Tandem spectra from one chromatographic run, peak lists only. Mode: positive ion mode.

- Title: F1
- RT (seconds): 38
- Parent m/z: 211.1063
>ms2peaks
mz 168.0709 intens 100
mz 196.0668 intens 52
mz 183.0960 intens 43
mz 197.0707 intens 38
mz 182.0849 intens 12
mz 169.0743 intens 11
mz 184.1031 intens 10
mz 145.0824 intens 9
mz 193.0750 intens 9
mz 207.1119 intens 8

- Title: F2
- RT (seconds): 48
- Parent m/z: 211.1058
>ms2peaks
mz 168.0728 intens 100
mz 183.0959 intens 49
mz 196.0678 intens 48
mz 197.0721 intens 28
mz 118.0516 intens 12
mz 169.0685 intens 11
mz 145.0516 intens 9
mz 125.0716 intens 9
mz 184.0966 intens 9
mz 181.0758 intens 9

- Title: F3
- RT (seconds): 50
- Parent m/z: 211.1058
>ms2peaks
mz 168.0717 intens 100
mz 196.0670 intens 74
mz 183.1005 intens 30
mz 110.0767 intens 30
mz 197.0732 intens 28
mz 181.0797 intens 21
mz 169.0718 intens 18
mz 72.0461 intens 16
mz 96.0661 intens 14
mz 70.0636 intens 12

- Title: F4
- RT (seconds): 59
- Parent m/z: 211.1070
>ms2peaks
mz 168.0723 intens 100
mz 196.0661 intens 53
mz 183.0935 intens 49
mz 110.0743 intens 23
mz 169.0651 intens 13
mz 177.0112 intens 12
mz 197.0720 intens 12
mz 149.1132 intens 11
mz 198.0715 intens 11
mz 172.0597 intens 9

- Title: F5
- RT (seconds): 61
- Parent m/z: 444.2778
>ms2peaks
mz 230.1179 intens 100
mz 215.1472 intens 38
mz 244.1293 intens 29
mz 213.0873 intens 21
mz 185.1678 intens 18
mz 185.0948 intens 15
mz 184.1118 intens 14
mz 309.9585 intens 14
mz 231.1239 intens 11
mz 173.1259 intens 11

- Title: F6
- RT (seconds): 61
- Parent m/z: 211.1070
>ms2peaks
mz 168.0715 intens 100
mz 183.0962 intens 45
mz 196.0670 intens 38
mz 169.0769 intens 26
mz 184.0972 intens 18
mz 167.0633 intens 17
mz 106.9604 intens 15
mz 142.0656 intens 15
mz 115.0583 intens 15
mz 182.0898 intens 15

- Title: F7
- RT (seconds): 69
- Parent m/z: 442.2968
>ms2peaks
mz 230.1185 intens 100
mz 133.0635 intens 13
mz 70.0689 intens 11
mz 86.0969 intens 11
mz 213.1049 intens 9
mz 158.0913 intens 9
mz 147.0777 intens 8
mz 87.1020 intens 7
mz 171.0830 intens 7
mz 215.1415 intens 7

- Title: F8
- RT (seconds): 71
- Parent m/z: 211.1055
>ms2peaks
mz 168.0733 intens 100
mz 196.0686 intens 87
mz 183.1001 intens 42
mz 197.0787 intens 32
mz 169.0816 intens 28
mz 184.0943 intens 28
mz 179.0613 intens 19
mz 192.0667 intens 15
mz 159.0546 intens 13
mz 193.1306 intens 13

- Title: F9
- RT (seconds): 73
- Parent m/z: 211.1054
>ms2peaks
mz 168.0688 intens 100
mz 196.0662 intens 42
mz 183.0959 intens 18
mz 169.0695 intens 11
mz 141.0645 intens 9
mz 138.1274 intens 9
mz 140.0519 intens 8
mz 184.0904 intens 8
mz 120.9925 intens 7
mz 142.0580 intens 7

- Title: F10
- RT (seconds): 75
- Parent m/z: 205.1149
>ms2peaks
mz 118.0704 intens 100
mz 146.0645 intens 69
mz 115.0599 intens 61
mz 143.0768 intens 60
mz 132.0838 intens 39
mz 144.0810 intens 37
mz 142.0683 intens 36
mz 91.0563 intens 32
mz 117.0602 intens 29
mz 130.0735 intens 29

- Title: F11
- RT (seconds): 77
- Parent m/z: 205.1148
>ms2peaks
mz 143.0775 intens 100
mz 146.0623 intens 99
mz 118.0693 intens 75
mz 144.0851 intens 58
mz 115.0595 intens 35
mz 117.0612 intens 26
mz 147.0702 intens 21
mz 103.0612 intens 19
mz 188.0754 intens 19
mz 91.0574 intens 18

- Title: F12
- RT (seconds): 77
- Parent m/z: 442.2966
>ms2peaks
mz 230.1169 intens 100
mz 213.0875 intens 17
mz 244.1322 intens 12
mz 329.1801 intens 12
mz 188.0770 intens 10
mz 185.1728 intens 8
mz 184.1119 intens 8
mz 147.0804 intens 6
mz 173.1283 intens 6
mz 232.1255 intens 6

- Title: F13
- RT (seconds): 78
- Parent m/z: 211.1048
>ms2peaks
mz 168.0713 intens 100
mz 169.0723 intens 18
mz 183.0959 intens 18
mz 196.0640 intens 17
mz 197.0702 intens 11
mz 182.0853 intens 10
mz 184.1006 intens 7
mz 116.0794 intens 4
mz 209.1075 intens 4
mz 152.0512 intens 4

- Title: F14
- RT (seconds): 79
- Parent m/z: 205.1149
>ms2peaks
mz 146.0648 intens 100
mz 143.0763 intens 90
mz 118.0698 intens 81
mz 115.0581 intens 57
mz 144.0812 intens 54
mz 170.0614 intens 45
mz 142.0722 intens 43
mz 117.0681 intens 31
mz 116.0626 intens 20
mz 147.0670 intens 19

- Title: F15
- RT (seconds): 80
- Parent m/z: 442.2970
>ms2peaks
mz 230.1167 intens 100
mz 185.1703 intens 20
mz 213.0876 intens 19
mz 231.1180 intens 13
mz 70.0689 intens 9
mz 329.2028 intens 8
mz 169.1376 intens 7
mz 244.1308 intens 7
mz 173.1369 intens 5
mz 155.1160 intens 4

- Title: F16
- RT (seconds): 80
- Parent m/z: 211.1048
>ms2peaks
mz 168.0715 intens 100
mz 196.0695 intens 43
mz 183.0969 intens 41
mz 182.0836 intens 25
mz 193.0837 intens 20
mz 184.0943 intens 18
mz 169.0712 intens 12
mz 174.0051 intens 10
mz 181.0777 intens 10
mz 167.0632 intens 10

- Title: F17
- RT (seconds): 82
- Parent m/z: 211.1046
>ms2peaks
mz 168.0694 intens 100
mz 196.0681 intens 56
mz 183.0939 intens 32
mz 184.1002 intens 15
mz 197.0720 intens 9
mz 169.0778 intens 8
mz 182.0845 intens 6
mz 93.0292 intens 6
mz 183.0147 intens 5
mz 171.0847 intens 5

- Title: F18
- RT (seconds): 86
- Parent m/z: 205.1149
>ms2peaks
mz 118.0694 intens 100
mz 146.0633 intens 97
mz 143.0767 intens 86
mz 144.0842 intens 78
mz 142.0680 intens 45
mz 117.0608 intens 35
mz 130.0684 intens 34
mz 115.0594 intens 33
mz 132.0867 intens 20
mz 159.0950 intens 18

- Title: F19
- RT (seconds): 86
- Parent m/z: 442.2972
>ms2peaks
mz 230.1182 intens 100
mz 213.0946 intens 18
mz 185.1658 intens 12
mz 231.1232 intens 10
mz 70.0688 intens 9
mz 86.0995 intens 9
mz 133.0637 intens 6
mz 244.1360 intens 5
mz 329.1794 intens 5
mz 233.0696 intens 5

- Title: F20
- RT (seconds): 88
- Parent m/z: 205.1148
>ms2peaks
mz 118.0684 intens 100
mz 143.0757 intens 84
mz 146.0625 intens 69
mz 115.0571 intens 42
mz 144.0820 intens 37
mz 142.0697 intens 35
mz 117.0639 intens 34
mz 159.0973 intens 25
mz 132.0844 intens 23
mz 147.0624 intens 20

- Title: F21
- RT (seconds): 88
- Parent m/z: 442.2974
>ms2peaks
mz 230.1176 intens 100
mz 233.0751 intens 20
mz 244.1341 intens 18
mz 213.0965 intens 16
mz 86.1000 intens 14
mz 185.1674 intens 14
mz 130.0528 intens 6
mz 116.0707 intens 5
mz 231.1133 intens 5
mz 211.1578 intens 5

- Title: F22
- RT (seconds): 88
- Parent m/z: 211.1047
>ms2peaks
mz 168.0697 intens 100
mz 196.0670 intens 31
mz 183.0958 intens 27
mz 184.0977 intens 14
mz 169.0738 intens 13
mz 197.0673 intens 7
mz 194.0764 intens 5
mz 181.0833 intens 5
mz 142.0574 intens 4
mz 167.0682 intens 4

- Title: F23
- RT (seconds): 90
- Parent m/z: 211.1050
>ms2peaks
mz 168.0730 intens 100
mz 183.0943 intens 69
mz 196.0667 intens 55
mz 169.0769 intens 24
mz 197.0721 intens 14
mz 182.0896 intens 7
mz 184.1012 intens 7
mz 192.0663 intens 7
mz 181.0757 intens 6
mz 130.0532 intens 4

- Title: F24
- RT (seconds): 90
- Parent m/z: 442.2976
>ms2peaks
mz 230.1191 intens 100
mz 213.0919 intens 23
mz 185.1671 intens 11
mz 233.0715 intens 11
mz 244.1393 intens 7
mz 70.0689 intens 6
mz 231.1258 intens 6
mz 212.1060 intens 5
mz 227.1084 intens 5
mz 234.0665 intens 5

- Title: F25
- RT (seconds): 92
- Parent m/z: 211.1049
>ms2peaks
mz 168.0731 intens 100
mz 196.0668 intens 49
mz 183.0947 intens 36
mz 197.0721 intens 17
mz 182.0874 intens 12
mz 142.0600 intens 11
mz 169.0739 intens 10
mz 167.0653 intens 9
mz 193.0851 intens 8
mz 184.0943 intens 6

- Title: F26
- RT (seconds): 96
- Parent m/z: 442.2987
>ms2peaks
mz 230.1178 intens 100
mz 233.0697 intens 28
mz 244.1327 intens 23
mz 185.1675 intens 20
mz 227.1034 intens 12
mz 231.1234 intens 12
mz 133.0648 intens 12
mz 70.0698 intens 10
mz 86.1018 intens 10
mz 173.1313 intens 9

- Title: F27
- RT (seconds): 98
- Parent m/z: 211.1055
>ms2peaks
mz 168.0722 intens 100
mz 196.0669 intens 46
mz 183.0971 intens 28
mz 182.0852 intens 11
mz 197.0683 intens 10
mz 169.0755 intens 7
mz 184.0991 intens 6
mz 117.0630 intens 4
mz 138.1269 intens 4
mz 181.0746 intens 4

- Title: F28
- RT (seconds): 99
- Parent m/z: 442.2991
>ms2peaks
mz 230.1164 intens 100
mz 244.1334 intens 42
mz 213.0929 intens 16
mz 233.0720 intens 14
mz 185.1647 intens 14
mz 147.0796 intens 11
mz 173.1304 intens 9
mz 231.1201 intens 8
mz 86.1012 intens 6
mz 234.0709 intens 5

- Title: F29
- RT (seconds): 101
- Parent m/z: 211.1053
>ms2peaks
mz 168.0716 intens 100
mz 183.0954 intens 38
mz 196.0677 intens 35
mz 169.0730 intens 16
mz 197.0731 intens 9
mz 193.0813 intens 6
mz 182.0895 intens 6
mz 154.0759 intens 5
mz 140.0514 intens 3
mz 198.0794 intens 3

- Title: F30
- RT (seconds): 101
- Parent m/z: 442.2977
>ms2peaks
mz 244.1330 intens 100
mz 230.1159 intens 65
mz 147.0809 intens 34
mz 227.1049 intens 18
mz 173.1281 intens 11
mz 245.1303 intens 10
mz 86.0976 intens 9
mz 197.1308 intens 8
mz 200.1374 intens 7
mz 231.1122 intens 7

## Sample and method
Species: Pseudomonas aeruginosa
Mass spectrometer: microTOF LC
Strain: PA14
Extract: ethyl acetate/methanol
Genotype: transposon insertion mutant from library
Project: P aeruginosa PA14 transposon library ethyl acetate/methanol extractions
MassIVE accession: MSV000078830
